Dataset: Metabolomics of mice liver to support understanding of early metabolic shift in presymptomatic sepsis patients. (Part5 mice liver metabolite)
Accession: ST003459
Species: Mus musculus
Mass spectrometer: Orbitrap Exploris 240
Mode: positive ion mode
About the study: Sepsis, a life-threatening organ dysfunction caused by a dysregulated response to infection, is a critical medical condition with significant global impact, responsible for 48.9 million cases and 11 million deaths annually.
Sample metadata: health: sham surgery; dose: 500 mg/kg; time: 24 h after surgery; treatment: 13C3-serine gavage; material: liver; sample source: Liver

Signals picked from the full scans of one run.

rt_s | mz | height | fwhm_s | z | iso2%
373 | 374.239 | 2.4e5 | 4 | - | -
373 | 265.122 | 2.3e5 | 3 | - | -
373 | 607.676 | 1.6e5 | 3 | - | -
373 | 621.767 | 1.5e5 | 3 | - | -
374 | 534.813 | 9.8e5 | 3 | 2 | -
374 | 712.748 | 8.9e5 | 3 | 3 | -
374 | 647.397 | 4.5e5 | 2 | 3 | -
374 | 549.986 | 4.0e5 | 3 | 3 | -
374 | 459.264 | 3.8e5 | 3 | 2 | -
374 | 520.784 | 3.6e5 | 3 | - | -
374 | 764.639 | 2.1e5 | 2 | - | -
374 | 428.252 | 2.1e5 | 3 | - | -
374 | 390.734 | 1.7e5 | 3 | 2 | -
374 | 588.073 | 1.6e5 | 4 | - | -
374 | 357.212 | 1.5e5 | 4 | - | -
374 | 233.149 | 1.3e5 | 3 | - | -
374 | 764.138 | 1.2e5 | 3 | - | -
374 | 588.323 | 1.2e5 | 3 | - | -
374 | 415.261 | 6.8e5 | 3 | 2 | -
374 | 346.137 | 5.0e5 | 3 | - | -
374 | 324.155 | 4.6e5 | 3 | - | -
374 | 380.229 | 2.9e5 | 2 | - | -
374 | 652.870 | 2.1e5 | 3 | - | -
374 | 764.389 | 1.2e5 | 3 | - | -
375 | 277.118 | 1.1e6 | 3 | - | -
375 | 295.129 | 1.1e6 | 3 | 1 | -
375 | 658.377 | 9.4e5 | 3 | - | -
375 | 657.775 | 8.7e5 | 3 | 1 | -
375 | 822.218 | 8.2e5 | 3 | 2 | -
375 | 822.469 | 7.7e5 | 3 | - | -
375 | 548.481 | 6.5e5 | 3 | 3 | -
375 | 261.127 | 6.4e5 | 3 | - | -
375 | 548.648 | 5.5e5 | 3 | - | -
375 | 529.651 | 5.4e5 | 3 | 3 | -
375 | 658.577 | 5.3e5 | 3 | - | -
375 | 821.967 | 4.3e5 | 3 | 1 | -
375 | 442.790 | 4.3e5 | 3 | 2 | -
375 | 548.314 | 3.3e5 | 3 | - | -
375 | 343.198 | 2.7e5 | 3 | - | -
375 | 662.373 | 1.8e5 | 3 | - | -
375 | 548.982 | 1.8e5 | 3 | - | -
375 | 668.759 | 1.7e5 | 3 | - | -
375 | 662.572 | 1.6e5 | 3 | - | -
375 | 668.960 | 1.5e5 | 3 | - | -
375 | 669.161 | 1.3e5 | 3 | - | -
375 | 332.182 | 1.2e5 | 5 | - | -
375 | 794.474 | 9.4e4 | 3 | - | -
376 | 354.706 | 4.0e5 | 2 | - | -
376 | 581.337 | 3.1e5 | 3 | - | -
376 | 296.158 | 3.1e5 | 3 | - | -
376 | 530.294 | 2.8e5 | 3 | - | -
376 | 551.283 | 2.8e5 | 3 | 1 | -
376 | 332.218 | 2.6e5 | 3 | - | -
376 | 372.187 | 2.6e5 | 3 | - | -
376 | 715.364 | 2.3e5 | 3 | 2 | -
376 | 185.128 | 2.1e5 | 3 | - | -
376 | 354.200 | 2.1e5 | 3 | - | -
376 | 187.144 | 1.7e5 | 5 | - | -
376 | 170.118 | 9.9e4 | 4 | - | -
376 | 516.727 | 7.4e5 | 3 | 2 | -
376 | 485.640 | 4.7e5 | 3 | 3 | -
376 | 508.272 | 4.1e5 | 3 | 3 | -
376 | 209.138 | 3.7e5 | 3 | - | -
376 | 419.244 | 1.7e5 | 3 | - | -
376 | 297.145 | 1.2e5 | 3 | - | -
377 | 281.113 | 9.3e5 | 3 | - | -
377 | 147.076 | 7.0e5 | 3 | - | -
377 | 320.128 | 6.0e5 | 3 | - | -
377 | 342.110 | 3.6e5 | 3 | - | -
377 | 581.988 | 2.4e5 | 4 | 3 | -
377 | 604.704 | 1.7e5 | 3 | 3 | -
377 | 536.810 | 1.7e5 | 4 | 2 | -
377 | 362.192 | 1.1e5 | 4 | - | -
377 | 557.303 | 9.4e4 | 4 | - | -
378 | 575.491 | 1.0e6 | 3 | 1 | -
378 | 625.003 | 9.7e5 | 3 | 3 | -
378 | 326.169 | 9.4e5 | 3 | - | -
378 | 348.138 | 7.9e5 | 3 | - | -
378 | 695.186 | 7.2e5 | 3 | - | -
378 | 701.172 | 6.3e5 | 3 | 1 | -
378 | 329.218 | 5.0e5 | 3 | - | -
378 | 215.139 | 4.0e5 | 3 | - | -
378 | 275.160 | 3.8e5 | 3 | - | -
378 | 88.076 | 3.6e5 | 187 | - | -
378 | 584.644 | 3.2e5 | 3 | - | -
378 | 868.479 | 2.5e5 | 3 | - | -
378 | 527.355 | 1.9e5 | 3 | - | -
378 | 579.321 | 1.7e5 | 3 | - | -
378 | 579.490 | 1.7e5 | 3 | - | -
378 | 788.161 | 1.7e5 | 3 | - | -
378 | 500.585 | 1.5e5 | 3 | - | -
378 | 626.342 | 1.4e5 | 3 | - | -
378 | 570.805 | 1.1e5 | 4 | - | -
378 | 798.413 | 1.1e5 | 3 | 3 | -
378 | 430.266 | 1.1e6 | 3 | 2 | -
378 | 701.372 | 7.9e5 | 3 | - | -
378 | 576.160 | 7.3e5 | 3 | - | -
378 | 606.323 | 6.9e5 | 3 | 2 | -
378 | 701.573 | 6.5e5 | 3 | - | -
378 | 694.985 | 6.4e5 | 3 | - | -
